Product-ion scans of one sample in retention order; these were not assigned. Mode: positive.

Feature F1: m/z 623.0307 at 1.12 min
Peak m/z | I(rel) (%)
623.0276 | 100
540.0056 | 66
455.9950 | 51
477.9891 | 44
393.9699 | 38
309.9492 | 31
269.9331 | 30
373.9561 | 30
558.0161 | 28
413.9726 | 27
333.9552 | 26

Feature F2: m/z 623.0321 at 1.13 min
Peak m/z | I(rel) (%)
623.0344 | 100
393.9758 | 75
540.0070 | 62
477.9913 | 61
395.9688 | 59
475.9907 | 58
455.9815 | 49
558.0135 | 42
245.9376 | 39
478.9756 | 33
352.9449 | 29

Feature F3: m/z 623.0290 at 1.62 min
Peak m/z | I(rel) (%)
623.0370 | 100
455.9890 | 51
477.9884 | 42
393.9656 | 40
540.0072 | 38
558.0190 | 33
411.9753 | 31
413.9767 | 26
476.0005 | 22
478.9877 | 21

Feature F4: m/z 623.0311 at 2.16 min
Peak m/z | I(rel) (%)
623.0251 | 100
540.0079 | 97
455.9877 | 56
558.0208 | 51
413.9853 | 49
475.9899 | 41
415.9732 | 37
393.9706 | 35
477.9886 | 34
292.9386 | 26
288.9328 | 25
291.9322 | 24
331.9542 | 23
351.9616 | 23
287.9467 | 22

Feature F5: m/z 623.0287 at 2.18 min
Peak m/z | I(rel) (%)
540.0028 | 100
477.9843 | 91
623.0273 | 80
393.9691 | 42
413.9706 | 40
558.0087 | 31
455.9781 | 28
269.9371 | 27
602.0181 | 25
414.9635 | 22
227.9248 | 20

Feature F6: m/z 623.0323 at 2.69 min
Peak m/z | I(rel) (%)
623.0344 | 100
477.9837 | 80
540.0049 | 73
475.9915 | 57
540.9948 | 57
329.9588 | 56
558.0168 | 48
393.9662 | 48
455.9821 | 32

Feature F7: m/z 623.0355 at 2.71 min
Peak m/z | I(rel) (%)
540.0058 | 100
289.9407 | 44
475.9920 | 43
455.9880 | 32
477.9899 | 32
558.0201 | 30
393.9670 | 30
391.9683 | 28

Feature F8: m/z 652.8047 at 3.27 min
Peak m/z | I(rel) (%)
652.8057 | 100
129.1022 | 27
226.1157 | 20
258.1450 | 13
244.1294 | 10
544.2037 | 9
276.1544 | 9
213.0852 | 8
389.2380 | 6
415.1665 | 6
516.2095 | 6
147.1106 | 6
526.1856 | 5
230.1128 | 5
332.1308 | 5
130.1043 | 5
585.2396 | 5
243.1278 | 4

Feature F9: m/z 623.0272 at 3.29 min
Peak m/z | I(rel) (%)
540.0032 | 100
623.0286 | 65
455.9834 | 62
457.9884 | 36
393.9767 | 32
558.0123 | 28

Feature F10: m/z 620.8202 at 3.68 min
Peak m/z | I(rel) (%)
540.0034 | 100
620.8127 | 85
155.0810 | 36
527.7879 | 34
477.9859 | 32
393.9698 | 29
413.9800 | 23
558.0021 | 20

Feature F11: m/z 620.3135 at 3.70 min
Peak m/z | I(rel) (%)
620.3160 | 100
540.0100 | 62
477.9975 | 56
475.9937 | 39
558.0104 | 36
455.9813 | 25
244.1672 | 24
393.9708 | 24

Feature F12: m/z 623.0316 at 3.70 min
Peak m/z | I(rel) (%)
623.0287 | 100
455.9853 | 82
475.9944 | 70
527.2862 | 59
620.3339 | 59
621.3206 | 54
477.9738 | 49
558.0146 | 48
457.9801 | 36
413.9794 | 35
540.0065 | 33
291.9343 | 31
620.8154 | 29

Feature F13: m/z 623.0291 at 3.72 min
Peak m/z | I(rel) (%)
558.0132 | 100
455.9868 | 86
213.0869 | 82
540.0124 | 72
129.0990 | 61
620.8121 | 43
393.9737 | 42
619.6472 | 39

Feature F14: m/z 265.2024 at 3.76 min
Peak m/z | I(rel) (%)
265.2022 | 100
244.1795 | 52
235.1736 | 17
198.1552 | 14
207.1611 | 7
214.1700 | 6
256.1936 | 5
161.1317 | 4
245.1824 | 4
192.1382 | 3
206.1708 | 3
257.2032 | 3
100.0755 | 3
145.0988 | 3
213.1637 | 3
197.1319 | 3
140.1078 | 3
171.1144 | 3

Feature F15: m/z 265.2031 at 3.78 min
Peak m/z | I(rel) (%)
265.2025 | 100
244.1790 | 48
198.1553 | 18
235.1741 | 13
207.1599 | 6
256.1965 | 5
206.1713 | 5
214.1671 | 2
205.1587 | 2
245.1835 | 2
133.0992 | 2
188.1417 | 2
119.0862 | 2
254.1864 | 2

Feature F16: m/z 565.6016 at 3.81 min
Peak m/z | I(rel) (%)
565.6032 | 100
129.1011 | 26
262.1409 | 11
226.1174 | 11
240.1315 | 10
213.0847 | 9
244.1287 | 7
373.1735 | 5
104.0523 | 5
547.3322 | 5
409.2067 | 5
215.1369 | 5
344.1292 | 4
415.1582 | 4
405.2114 | 4
185.0906 | 4
537.3026 | 3
147.1121 | 3

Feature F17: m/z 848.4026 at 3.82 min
Peak m/z | I(rel) (%)
848.4033 | 100
244.1294 | 20
129.1022 | 19
226.1166 | 17
355.1637 | 13
409.2030 | 12
838.9128 | 12
262.1448 | 11
783.8917 | 10
783.3786 | 9
325.1524 | 9
774.8427 | 8
786.3505 | 8
537.2987 | 7
373.1722 | 7
544.2134 | 7
779.4264 | 7
726.3801 | 7

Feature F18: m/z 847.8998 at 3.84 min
Peak m/z | I(rel) (%)
847.8989 | 100
129.1017 | 55
244.1262 | 30
355.1611 | 25
226.1183 | 16
262.1327 | 16
409.2120 | 14
373.1710 | 11
808.0217 | 10
227.0627 | 10
130.1035 | 8
227.1231 | 8
585.2594 | 8
844.9132 | 7

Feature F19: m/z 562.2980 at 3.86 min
Peak m/z | I(rel) (%)
129.1024 | 100
226.1171 | 49
244.1289 | 46
197.1311 | 40
147.1093 | 36
201.0898 | 34
213.0853 | 31
110.0731 | 31
112.0419 | 30
344.1268 | 30
102.0574 | 29
185.0912 | 28
409.2219 | 26
225.1203 | 25
187.1077 | 24
415.1664 | 24
219.0813 | 24
241.1293 | 23

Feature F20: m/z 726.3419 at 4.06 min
Peak m/z | I(rel) (%)
726.3375 | 100
129.1026 | 38
226.1162 | 16
240.1339 | 16
244.1253 | 15
294.1796 | 14
544.2063 | 12
227.0671 | 10
415.1587 | 8
277.1437 | 8
423.2255 | 7
314.1770 | 7
215.1420 | 7
208.1114 | 7
184.1096 | 7
243.1328 | 6
516.2167 | 6
658.2694 | 6

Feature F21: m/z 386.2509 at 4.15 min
Peak m/z | I(rel) (%)
386.2504 | 100
158.1157 | 15
186.1467 | 8
116.0735 | 6

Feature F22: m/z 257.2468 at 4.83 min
Peak m/z | I(rel) (%)
167.0845 | 100
152.0609 | 23
168.0873 | 17
165.0689 | 15
166.0739 | 12

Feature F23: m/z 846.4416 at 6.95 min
Peak m/z | I(rel) (%)
415.2123 | 100
119.0857 | 65
437.1924 | 56
432.2388 | 39
416.2147 | 31
135.0809 | 24
281.1377 | 13
433.2398 | 10
120.0886 | 7
417.2151 | 5
147.0622 | 4

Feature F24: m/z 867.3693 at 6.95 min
Peak m/z | I(rel) (%)
453.1664 | 100
454.1676 | 37
455.1700 | 19
456.1693 | 5

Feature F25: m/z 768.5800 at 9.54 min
Peak m/z | I(rel) (%)
184.0722 | 100
768.5738 | 27
766.5661 | 16
627.5284 | 9
185.0725 | 7
125.0018 | 5
341.3062 | 5
119.0804 | 5

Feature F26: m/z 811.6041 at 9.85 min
Peak m/z | I(rel) (%)
184.0733 | 100
811.6039 | 14
808.5730 | 12
185.0753 | 7
809.5768 | 7
146.9831 | 6

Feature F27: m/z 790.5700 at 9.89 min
Peak m/z | I(rel) (%)
184.0729 | 100
790.5687 | 54
185.0768 | 15
788.5521 | 14
146.9823 | 11
607.5038 | 11
603.5322 | 9
604.5389 | 6
605.5460 | 5
786.5831 | 5
731.4970 | 5
124.9990 | 4

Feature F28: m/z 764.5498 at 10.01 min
Peak m/z | I(rel) (%)
184.0727 | 100

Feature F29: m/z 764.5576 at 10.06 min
Peak m/z | I(rel) (%)
184.0726 | 100
760.5832 | 6
185.0765 | 6
764.5518 | 6
627.5245 | 5
577.5209 | 5
762.5025 | 4

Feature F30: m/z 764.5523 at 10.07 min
Peak m/z | I(rel) (%)
184.0728 | 100
125.0013 | 6
146.9788 | 5
627.5375 | 4

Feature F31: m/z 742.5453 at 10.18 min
Peak m/z | I(rel) (%)
184.0724 | 100
742.5541 | 30
603.5359 | 25
146.9814 | 17
604.5345 | 12
740.5236 | 11
577.5222 | 7
537.4846 | 6
124.9995 | 6
185.0762 | 5
279.2696 | 5
559.4645 | 5
739.5620 | 5
265.2521 | 4
186.0758 | 4

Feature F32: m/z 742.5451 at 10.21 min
Peak m/z | I(rel) (%)
184.0725 | 100
742.5451 | 46
603.5299 | 20
740.5196 | 15
146.9816 | 13
537.4826 | 11
604.5350 | 9
109.1015 | 6
239.2356 | 5
125.0000 | 4
339.2887 | 4
121.1000 | 4
185.0752 | 4
308.2928 | 4

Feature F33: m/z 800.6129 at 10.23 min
Peak m/z | I(rel) (%)
184.0726 | 100
797.6091 | 32
185.0772 | 26
796.6068 | 20
798.6087 | 12
104.1174 | 10
146.9805 | 7
125.0009 | 7
780.5429 | 6
790.5568 | 6

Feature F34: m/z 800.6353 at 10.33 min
Peak m/z | I(rel) (%)
184.0731 | 100
797.6210 | 25
796.6095 | 22
185.0771 | 18
146.9828 | 12
798.6118 | 9
124.9996 | 8
790.5729 | 6
186.0767 | 5
166.0662 | 4
174.9485 | 4

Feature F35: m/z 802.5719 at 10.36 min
Peak m/z | I(rel) (%)
184.0729 | 100
146.9816 | 76
623.5096 | 48
601.5160 | 28
747.4899 | 22
802.5721 | 19
800.6602 | 13
125.0010 | 12
621.4872 | 10
622.4870 | 9
800.6104 | 9
313.2716 | 8
602.5270 | 8
799.6434 | 8
185.0781 | 8
504.3339 | 7
799.5798 | 6

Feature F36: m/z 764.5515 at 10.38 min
Peak m/z | I(rel) (%)
184.0718 | 100
146.9803 | 11
764.5530 | 11
705.4763 | 4

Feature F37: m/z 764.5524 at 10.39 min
Peak m/z | I(rel) (%)
184.0727 | 100
146.9813 | 11
764.5521 | 9
185.0742 | 6

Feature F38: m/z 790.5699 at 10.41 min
Peak m/z | I(rel) (%)
184.0732 | 100
790.5705 | 33
146.9816 | 16
603.5345 | 7
731.5047 | 6
788.5496 | 6
185.0757 | 5
607.4999 | 5
787.6039 | 5

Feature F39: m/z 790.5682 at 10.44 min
Peak m/z | I(rel) (%)
184.0723 | 100
790.5701 | 43
146.9804 | 14
731.5010 | 10
603.5310 | 9
788.5471 | 9
787.5923 | 8
786.5942 | 8
605.5450 | 7
185.0767 | 7
124.9974 | 5
607.5018 | 5
606.5530 | 5
604.5414 | 4

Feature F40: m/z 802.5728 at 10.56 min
Peak m/z | I(rel) (%)
184.0720 | 100
146.9814 | 41
800.6255 | 27
623.5069 | 27
601.5214 | 25
185.0741 | 19
768.5405 | 17
798.5997 | 15
747.4904 | 12
799.6494 | 12
759.5717 | 11
800.5832 | 9
790.5722 | 8
441.2258 | 7

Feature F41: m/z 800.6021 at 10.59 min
Peak m/z | I(rel) (%)
184.0726 | 100
796.6100 | 28
797.6190 | 18
146.9795 | 15
798.5938 | 11
185.0758 | 9
124.9989 | 8
186.0763 | 6
591.5294 | 6
769.5661 | 4
794.5958 | 4

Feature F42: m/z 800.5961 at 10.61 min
Peak m/z | I(rel) (%)
184.0724 | 100
797.6059 | 32
185.0753 | 17
796.6039 | 15
798.6077 | 11
790.5768 | 7
796.7338 | 6
186.0769 | 5
146.9805 | 5
613.5065 | 5

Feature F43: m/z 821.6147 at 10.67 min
Peak m/z | I(rel) (%)
184.0732 | 100
423.3435 | 36
818.5988 | 26
819.5953 | 15
821.6221 | 12
146.9836 | 12
424.3442 | 11
817.5871 | 7
758.5205 | 6
185.0778 | 5

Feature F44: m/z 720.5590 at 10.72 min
Peak m/z | I(rel) (%)
184.0738 | 100
720.5629 | 24
718.5733 | 15
185.0759 | 8

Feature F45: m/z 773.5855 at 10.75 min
Peak m/z | I(rel) (%)
184.0729 | 100
773.5842 | 16
185.0749 | 12
769.5875 | 11
770.5944 | 6
771.6031 | 4

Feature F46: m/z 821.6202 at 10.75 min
Peak m/z | I(rel) (%)
184.0721 | 100
819.5944 | 15
821.6223 | 14
818.5969 | 12
817.5928 | 12
146.9789 | 8
124.9976 | 6
327.2848 | 5

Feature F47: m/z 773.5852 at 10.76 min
Peak m/z | I(rel) (%)
184.0731 | 100
773.5848 | 13
185.0747 | 12
770.5966 | 9
769.5845 | 6
125.0002 | 4
771.5959 | 4

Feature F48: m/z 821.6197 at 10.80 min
Peak m/z | I(rel) (%)
184.0735 | 100
818.5931 | 18
821.6259 | 18
146.9819 | 16
819.6078 | 10
817.5966 | 10
125.0014 | 9
806.5492 | 5
186.0764 | 4
754.6011 | 4

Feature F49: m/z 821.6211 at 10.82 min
Peak m/z | I(rel) (%)
184.0727 | 100
818.6005 | 21
821.6290 | 16
146.9824 | 15
819.5963 | 10
817.5942 | 10
759.5293 | 7
125.0006 | 7
185.0779 | 7
758.5165 | 7
806.5599 | 7
754.5759 | 6
790.5770 | 5
753.5663 | 4

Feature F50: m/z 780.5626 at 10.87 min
Peak m/z | I(rel) (%)
184.0727 | 100
780.5702 | 14
146.9792 | 6

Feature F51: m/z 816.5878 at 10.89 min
Peak m/z | I(rel) (%)
184.0727 | 100
816.5824 | 21
813.6846 | 16
185.0759 | 16
814.6868 | 12
146.9821 | 8
812.6118 | 8
757.5197 | 6
186.0750 | 5
633.5256 | 5

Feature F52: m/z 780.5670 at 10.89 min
Peak m/z | I(rel) (%)
184.0727 | 100
146.9824 | 7
125.0033 | 5
185.0770 | 5

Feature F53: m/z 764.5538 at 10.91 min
Peak m/z | I(rel) (%)
184.0732 | 100
764.5585 | 10
185.0748 | 9
125.0003 | 9
146.9814 | 9
760.5860 | 8
761.5859 | 5
577.5223 | 5
627.5338 | 5

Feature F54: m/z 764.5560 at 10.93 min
Peak m/z | I(rel) (%)
184.0726 | 100
146.9816 | 22
764.5503 | 7
124.9973 | 7
760.5823 | 7
185.0770 | 5
761.5894 | 5
762.6087 | 4
627.5413 | 4

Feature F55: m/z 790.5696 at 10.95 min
Peak m/z | I(rel) (%)
184.0731 | 100
790.5690 | 30
146.9806 | 19
603.5299 | 9
787.5955 | 8
605.5497 | 7
185.0729 | 6
786.5933 | 6
607.5056 | 6
788.5308 | 5
604.5388 | 5
606.5588 | 4

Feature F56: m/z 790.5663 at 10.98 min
Peak m/z | I(rel) (%)
184.0728 | 100
790.5656 | 28
146.9805 | 15
603.5328 | 12
605.5480 | 8
788.5438 | 7
607.5072 | 7
787.6035 | 6
185.0775 | 5
604.5383 | 5
606.5453 | 5
732.5016 | 5

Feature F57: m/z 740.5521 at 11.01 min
Peak m/z | I(rel) (%)
184.0722 | 100
603.5327 | 9
740.5535 | 8
146.9800 | 6

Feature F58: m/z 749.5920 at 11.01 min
Peak m/z | I(rel) (%)
184.0724 | 100
746.5940 | 23
747.6038 | 17
185.0740 | 10
745.5870 | 7
124.9997 | 5

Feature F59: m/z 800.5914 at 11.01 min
Peak m/z | I(rel) (%)
184.0719 | 100
797.6130 | 19
185.0755 | 17
798.6072 | 13
146.9798 | 12
796.6078 | 11
125.0006 | 6

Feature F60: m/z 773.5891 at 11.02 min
Peak m/z | I(rel) (%)
184.0733 | 100
773.5884 | 13
770.6039 | 13
185.0766 | 9
771.6066 | 6
769.5863 | 6

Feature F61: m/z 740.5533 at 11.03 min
Peak m/z | I(rel) (%)
184.0730 | 100
603.5347 | 22
146.9828 | 10
740.5598 | 9

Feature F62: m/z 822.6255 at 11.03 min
Peak m/z | I(rel) (%)
184.0727 | 100
820.6202 | 29
822.6262 | 23
146.9811 | 21
818.5771 | 12
185.0751 | 10
125.0013 | 9
570.5121 | 8
753.5928 | 8
756.5580 | 8
819.6033 | 6
573.4977 | 6
695.5121 | 5
754.5161 | 5

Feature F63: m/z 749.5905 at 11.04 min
Peak m/z | I(rel) (%)
184.0730 | 100
746.5988 | 25
747.6013 | 15
185.0765 | 12
745.5861 | 7
124.9998 | 4

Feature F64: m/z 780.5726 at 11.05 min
Peak m/z | I(rel) (%)
184.0729 | 100
780.5660 | 16
185.0763 | 8
146.9815 | 5
575.4963 | 4
778.5801 | 4
125.0006 | 4

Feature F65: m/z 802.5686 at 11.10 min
Peak m/z | I(rel) (%)
184.0724 | 100
146.9804 | 13
800.6199 | 13
768.5761 | 13
185.0776 | 11
799.6001 | 10
792.5894 | 8
623.5013 | 8
798.5930 | 7
649.5110 | 7
766.5470 | 6
601.5019 | 5
796.5662 | 5
799.6509 | 5
599.4927 | 5
770.6221 | 4
800.5452 | 4

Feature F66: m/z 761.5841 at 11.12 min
Peak m/z | I(rel) (%)
184.0721 | 100
761.5853 | 20
758.5612 | 20
759.5754 | 10
185.0756 | 10
757.5508 | 10
146.9811 | 8

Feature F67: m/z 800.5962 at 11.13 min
Peak m/z | I(rel) (%)
184.0715 | 100
185.0746 | 24
798.5928 | 18
797.6255 | 18
796.6115 | 13
768.5822 | 8
795.5962 | 6
769.5707 | 6
794.5648 | 6
798.5225 | 6
769.6198 | 5

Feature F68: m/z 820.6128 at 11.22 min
Peak m/z | I(rel) (%)
184.0733 | 100
820.6030 | 16
810.6047 | 15
146.9805 | 10
818.6036 | 10
817.5787 | 9
811.5972 | 8
185.0734 | 8
649.5208 | 7
650.5211 | 6
756.5448 | 6
124.9988 | 5
551.5010 | 4
774.5003 | 4

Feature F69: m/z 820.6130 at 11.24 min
Peak m/z | I(rel) (%)
184.0727 | 100
810.5983 | 19
811.6039 | 16
146.9814 | 16
820.6143 | 15
649.5191 | 7
818.6040 | 7
817.5810 | 7
185.0751 | 6
756.5386 | 5
816.5823 | 5
697.4650 | 5
650.5201 | 4

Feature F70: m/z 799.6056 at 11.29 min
Peak m/z | I(rel) (%)
184.0736 | 100
185.0771 | 15
796.6233 | 13
797.6343 | 11
146.9825 | 10
799.6064 | 8
795.6033 | 7
124.9972 | 5
760.5670 | 5
782.5583 | 4
186.0787 | 4

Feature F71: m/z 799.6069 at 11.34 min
Peak m/z | I(rel) (%)
184.0724 | 100
796.6127 | 15
782.5532 | 13
185.0750 | 13
797.6213 | 12
799.6035 | 11
760.5752 | 6
146.9798 | 6
795.5932 | 5
756.5478 | 5
186.0797 | 5
125.0000 | 4

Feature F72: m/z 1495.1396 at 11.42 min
Peak m/z | I(rel) (%)
184.0714 | 100
734.5622 | 38
1495.1345 | 36
760.5777 | 36
756.5446 | 26
735.5687 | 17
185.0724 | 14
761.5912 | 14
757.5482 | 13
1491.1156 | 12
1492.1293 | 10
782.5452 | 9
762.5889 | 8
758.5424 | 7
736.5681 | 7
746.6020 | 5
784.5619 | 5

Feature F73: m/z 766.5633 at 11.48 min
Peak m/z | I(rel) (%)
184.0733 | 100
762.5952 | 27
185.0771 | 17
186.0787 | 12
763.5911 | 10
756.5438 | 8
766.5653 | 8
146.9801 | 6

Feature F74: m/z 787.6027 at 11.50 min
Peak m/z | I(rel) (%)
184.0730 | 100
784.5735 | 15
185.0752 | 15
783.5712 | 13
787.6040 | 10
146.9800 | 9
785.5903 | 9
311.2548 | 9
756.5576 | 6
337.2761 | 5
336.2563 | 5
734.5654 | 5

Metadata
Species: Homo sapiens
MS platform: maXis
Preparation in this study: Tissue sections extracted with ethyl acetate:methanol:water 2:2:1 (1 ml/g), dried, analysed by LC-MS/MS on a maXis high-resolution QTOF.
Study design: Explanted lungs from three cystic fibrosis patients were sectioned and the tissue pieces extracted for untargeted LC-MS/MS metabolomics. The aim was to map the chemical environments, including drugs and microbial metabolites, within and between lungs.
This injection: material: lung tissue; extract: ethyl acetate:methanol:water 2:2:1; clinical group: cystic fibrosis
Study: Cystic Fibrosis Human lung tissue
